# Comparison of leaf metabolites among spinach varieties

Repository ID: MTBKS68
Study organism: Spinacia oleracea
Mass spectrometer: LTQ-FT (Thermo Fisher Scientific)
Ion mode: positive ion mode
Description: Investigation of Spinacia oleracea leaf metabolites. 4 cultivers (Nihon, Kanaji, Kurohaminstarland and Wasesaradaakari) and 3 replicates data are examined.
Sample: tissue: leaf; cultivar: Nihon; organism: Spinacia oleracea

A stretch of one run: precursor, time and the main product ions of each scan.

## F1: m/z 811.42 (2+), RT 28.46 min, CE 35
SMALL PEAKS, below 10% | 728.11
MID-SIZE PEAKS, 10-40% | 666.12,679.95,680.57,723.00,737.45,788.35,1164.65,1165.59
BIG PEAKS, above 40% of base peak | 736.76

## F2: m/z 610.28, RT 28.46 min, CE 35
MID-SIZE PEAKS, 10-40% | 195.12,365.19,366.22,436.22,577.18
BIG PEAKS, above 40% of base peak | 397.22,398.29,448.22,449.20,578.20

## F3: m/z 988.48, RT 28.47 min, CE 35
SMALL PEAKS, below 10% | 715.22,973.08
MID-SIZE PEAKS, 10-40% | 825.81
BIG PEAKS, above 40% of base peak | 826.71,947.66,970.13

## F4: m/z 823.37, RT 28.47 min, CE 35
MID-SIZE PEAKS, 10-40% | 472.89,775.04,789.62,806.14,810.21
BIG PEAKS, above 40% of base peak | 605.89,795.22,805.10,806.97,809.53

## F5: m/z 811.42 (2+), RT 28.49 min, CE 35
MID-SIZE PEAKS, 10-40% | 666.26,680.95,722.79,737.48,788.49,1164.66,1165.58,1222.47
BIG PEAKS, above 40% of base peak | 680.20,736.78

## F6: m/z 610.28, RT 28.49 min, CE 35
MID-SIZE PEAKS, 10-40% | 195.13,365.21,366.22,436.17,577.22,578.23
BIG PEAKS, above 40% of base peak | 397.20,398.29,448.21,449.20

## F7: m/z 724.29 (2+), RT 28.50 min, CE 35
MID-SIZE PEAKS, 10-40% | 319.19,407.06,472.97,592.19,702.10
BIG PEAKS, above 40% of base peak | 548.21,570.14,658.20,849.17,1315.29

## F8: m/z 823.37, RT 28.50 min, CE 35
BIG PEAKS, above 40% of base peak | 462.62,547.89,553.37,647.38,660.86,686.47,742.09,782.66,793.53,806.92

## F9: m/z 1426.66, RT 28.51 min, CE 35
MID-SIZE PEAKS, 10-40% | 1367.99
BIG PEAKS, above 40% of base peak | 806.40,1350.58

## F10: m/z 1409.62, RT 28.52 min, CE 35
MID-SIZE PEAKS, 10-40% | 985.90
BIG PEAKS, above 40% of base peak | 1190.84,1221.91

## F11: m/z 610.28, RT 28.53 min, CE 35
MID-SIZE PEAKS, 10-40% | 195.22,366.22,436.17,437.21,577.34,578.24
BIG PEAKS, above 40% of base peak | 397.19,398.25,448.23,449.31

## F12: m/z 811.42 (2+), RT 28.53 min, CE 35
SMALL PEAKS, below 10% | 722.70,793.56,1066.42,1164.45,1222.56
MID-SIZE PEAKS, 10-40% | 666.21,788.47,1165.49
BIG PEAKS, above 40% of base peak | 680.36,736.88

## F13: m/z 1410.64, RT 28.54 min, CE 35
BIG PEAKS, above 40% of base peak | 1022.63

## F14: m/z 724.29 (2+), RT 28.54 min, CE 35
MID-SIZE PEAKS, 10-40% | 407.10,473.00,548.10,570.84,592.43,658.84
BIG PEAKS, above 40% of base peak | 570.13,658.18,849.12,1315.35

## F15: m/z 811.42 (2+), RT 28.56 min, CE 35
SMALL PEAKS, below 10% | 1066.52,1164.46
MID-SIZE PEAKS, 10-40% | 666.25,680.88,723.07,788.45,1165.48
BIG PEAKS, above 40% of base peak | 680.19,736.71,737.40

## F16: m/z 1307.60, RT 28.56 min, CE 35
BIG PEAKS, above 40% of base peak | 1194.91,1289.36

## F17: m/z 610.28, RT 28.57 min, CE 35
MID-SIZE PEAKS, 10-40% | 195.17,366.16,369.16,436.18,437.22,578.24
BIG PEAKS, above 40% of base peak | 397.19,398.17,448.18,449.17

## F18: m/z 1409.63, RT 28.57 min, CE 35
SMALL PEAKS, below 10% | 1259.64,1294.40
MID-SIZE PEAKS, 10-40% | 939.11
BIG PEAKS, above 40% of base peak | 1246.88

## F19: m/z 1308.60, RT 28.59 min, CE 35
BIG PEAKS, above 40% of base peak | 1017.38

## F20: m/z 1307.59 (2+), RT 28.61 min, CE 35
MID-SIZE PEAKS, 10-40% | 1504.54
BIG PEAKS, above 40% of base peak | 879.17

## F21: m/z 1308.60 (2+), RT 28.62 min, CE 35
MID-SIZE PEAKS, 10-40% | 440.26,877.60,1043.71
BIG PEAKS, above 40% of base peak | 1239.26,1685.98,1809.66

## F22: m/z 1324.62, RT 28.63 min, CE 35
MID-SIZE PEAKS, 10-40% | 1191.89
BIG PEAKS, above 40% of base peak | 867.86

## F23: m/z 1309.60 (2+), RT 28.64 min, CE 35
MID-SIZE PEAKS, 10-40% | 767.32
BIG PEAKS, above 40% of base peak | 1707.15

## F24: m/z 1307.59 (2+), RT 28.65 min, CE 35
BIG PEAKS, above 40% of base peak | 1142.83

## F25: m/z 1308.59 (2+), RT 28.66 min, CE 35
SMALL PEAKS, below 10% | 1475.10
MID-SIZE PEAKS, 10-40% | 1475.75
BIG PEAKS, above 40% of base peak | 1455.14,1720.00

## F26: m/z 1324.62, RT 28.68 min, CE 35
MID-SIZE PEAKS, 10-40% | 613.79,979.98
BIG PEAKS, above 40% of base peak | 752.30,878.07,965.62,1191.80,1280.96

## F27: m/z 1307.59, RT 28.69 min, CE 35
BIG PEAKS, above 40% of base peak | 1270.28

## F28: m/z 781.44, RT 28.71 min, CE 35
SMALL PEAKS, below 10% | 548.41,553.16,619.12,698.06
MID-SIZE PEAKS, 10-40% | 616.35,641.94,652.46,693.42,747.26
BIG PEAKS, above 40% of base peak | 763.40

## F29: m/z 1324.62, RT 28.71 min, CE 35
BIG PEAKS, above 40% of base peak | 879.97,991.79,1162.38,1192.11,1264.60

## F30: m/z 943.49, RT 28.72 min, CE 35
MID-SIZE PEAKS, 10-40% | 911.44
BIG PEAKS, above 40% of base peak | 925.28

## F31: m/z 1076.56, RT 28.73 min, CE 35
MID-SIZE PEAKS, 10-40% | 1044.70
BIG PEAKS, above 40% of base peak | 619.44,983.68,1052.10

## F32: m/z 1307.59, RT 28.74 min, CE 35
MID-SIZE PEAKS, 10-40% | 883.35,1090.14
BIG PEAKS, above 40% of base peak | 927.39,1140.20

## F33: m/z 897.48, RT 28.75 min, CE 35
MID-SIZE PEAKS, 10-40% | 774.25,791.12,816.04,822.79
BIG PEAKS, above 40% of base peak | 866.01

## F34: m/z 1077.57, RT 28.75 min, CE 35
MID-SIZE PEAKS, 10-40% | 888.37,1001.48
BIG PEAKS, above 40% of base peak | 978.01

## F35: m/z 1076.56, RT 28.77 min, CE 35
MID-SIZE PEAKS, 10-40% | 666.66,1048.59,1050.37
BIG PEAKS, above 40% of base peak | 896.95,1051.40

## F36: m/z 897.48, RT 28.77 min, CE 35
MID-SIZE PEAKS, 10-40% | 857.28,865.58,881.54
BIG PEAKS, above 40% of base peak | 669.08,718.99,845.76,864.54,879.91,882.91,888.09

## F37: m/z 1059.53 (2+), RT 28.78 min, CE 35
MID-SIZE PEAKS, 10-40% | 371.44,897.57,913.46,989.37,1472.78,1706.19
BIG PEAKS, above 40% of base peak | 877.44,1162.07,1371.13

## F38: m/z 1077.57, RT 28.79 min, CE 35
MID-SIZE PEAKS, 10-40% | 1032.33,1063.78
BIG PEAKS, above 40% of base peak | 340.44,769.41

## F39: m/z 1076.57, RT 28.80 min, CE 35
MID-SIZE PEAKS, 10-40% | 683.27,735.32,839.47,1008.53
BIG PEAKS, above 40% of base peak | 687.68,698.78,750.78,1055.06

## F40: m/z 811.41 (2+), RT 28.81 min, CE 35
SMALL PEAKS, below 10% | 793.61,1066.37
MID-SIZE PEAKS, 10-40% | 666.48,680.97,722.81,737.46,788.46,1165.52
BIG PEAKS, above 40% of base peak | 680.17,736.75

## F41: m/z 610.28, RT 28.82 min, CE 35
SMALL PEAKS, below 10% | 236.30,436.16
MID-SIZE PEAKS, 10-40% | 195.20,366.23,437.25,578.39
BIG PEAKS, above 40% of base peak | 397.21,398.27,448.25,449.24

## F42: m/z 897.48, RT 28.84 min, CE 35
MID-SIZE PEAKS, 10-40% | 640.01,775.41,815.12
BIG PEAKS, above 40% of base peak | 288.99,735.46,769.38,787.63,832.78,865.33,879.29

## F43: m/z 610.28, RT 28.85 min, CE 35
SMALL PEAKS, below 10% | 365.23,369.15
MID-SIZE PEAKS, 10-40% | 195.17,366.31,437.19,578.41
BIG PEAKS, above 40% of base peak | 397.22,398.22,448.18,449.19

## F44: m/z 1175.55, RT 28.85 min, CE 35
SMALL PEAKS, below 10% | 955.47
MID-SIZE PEAKS, 10-40% | 597.38,848.37,1140.91
BIG PEAKS, above 40% of base peak | 501.82,1081.52,1140.18

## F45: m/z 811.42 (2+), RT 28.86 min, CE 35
SMALL PEAKS, below 10% | 666.34,788.91,793.64,1222.53
MID-SIZE PEAKS, 10-40% | 680.17,680.98,722.93,788.23,1165.54
BIG PEAKS, above 40% of base peak | 736.91

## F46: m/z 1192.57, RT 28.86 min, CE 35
MID-SIZE PEAKS, 10-40% | 1012.22,1058.62,1148.30
BIG PEAKS, above 40% of base peak | 1066.70

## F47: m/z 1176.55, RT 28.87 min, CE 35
SMALL PEAKS, below 10% | 788.41
MID-SIZE PEAKS, 10-40% | 747.11,772.25,789.20,1029.97
BIG PEAKS, above 40% of base peak | 1077.92,1082.23,1082.92

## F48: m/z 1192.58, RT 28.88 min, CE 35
MID-SIZE PEAKS, 10-40% | 642.04,1018.77,1174.45
BIG PEAKS, above 40% of base peak | 636.47,670.01,1013.63,1014.47,1024.15

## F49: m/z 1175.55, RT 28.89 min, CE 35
MID-SIZE PEAKS, 10-40% | 873.98,983.44,1081.34
BIG PEAKS, above 40% of base peak | 986.62,1036.73

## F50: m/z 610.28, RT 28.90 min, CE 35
SMALL PEAKS, below 10% | 365.17
MID-SIZE PEAKS, 10-40% | 195.06,366.27,369.23,437.24,578.24
BIG PEAKS, above 40% of base peak | 397.21,398.21,448.18,449.17

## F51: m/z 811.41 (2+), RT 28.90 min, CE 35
MID-SIZE PEAKS, 10-40% | 666.46,680.97,722.76,788.31,793.85,1165.58,1222.55
BIG PEAKS, above 40% of base peak | 680.21,736.73,737.41

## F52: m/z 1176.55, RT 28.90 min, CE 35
MID-SIZE PEAKS, 10-40% | 376.16,630.61,811.75,1082.38,1109.43,1147.06
BIG PEAKS, above 40% of base peak | 982.65,1140.10

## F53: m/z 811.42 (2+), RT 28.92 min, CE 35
SMALL PEAKS, below 10% | 722.69,1164.52,1222.48
MID-SIZE PEAKS, 10-40% | 666.20,680.84,788.33,793.66,1165.58
BIG PEAKS, above 40% of base peak | 680.18,736.90

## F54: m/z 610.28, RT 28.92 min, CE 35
MID-SIZE PEAKS, 10-40% | 195.14,365.21,366.31,369.22,437.24,578.31
BIG PEAKS, above 40% of base peak | 397.25,398.24,448.24,449.20

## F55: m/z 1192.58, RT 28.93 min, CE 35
SMALL PEAKS, below 10% | 906.79
MID-SIZE PEAKS, 10-40% | 979.04,1013.55,1022.64,1103.63
BIG PEAKS, above 40% of base peak | 1116.64

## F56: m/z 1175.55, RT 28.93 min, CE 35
MID-SIZE PEAKS, 10-40% | 1081.76
BIG PEAKS, above 40% of base peak | 907.44,1024.44,1138.56

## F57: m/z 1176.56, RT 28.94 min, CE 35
SMALL PEAKS, below 10% | 928.55
MID-SIZE PEAKS, 10-40% | 581.40,1082.86,1140.54
BIG PEAKS, above 40% of base peak | 951.34,1137.76

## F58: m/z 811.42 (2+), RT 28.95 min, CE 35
SMALL PEAKS, below 10% | 1164.50
MID-SIZE PEAKS, 10-40% | 666.20,681.03,722.85,737.46,788.47,793.62,1165.51
BIG PEAKS, above 40% of base peak | 680.24,736.74

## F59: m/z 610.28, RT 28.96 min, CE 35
MID-SIZE PEAKS, 10-40% | 195.18,366.29,369.24,437.24,577.62,578.31
BIG PEAKS, above 40% of base peak | 397.26,398.33,448.19,449.27

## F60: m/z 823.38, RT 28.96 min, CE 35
MID-SIZE PEAKS, 10-40% | 799.74
BIG PEAKS, above 40% of base peak | 379.54,553.29,603.34,661.26,681.31,761.97,791.40,805.22,806.09
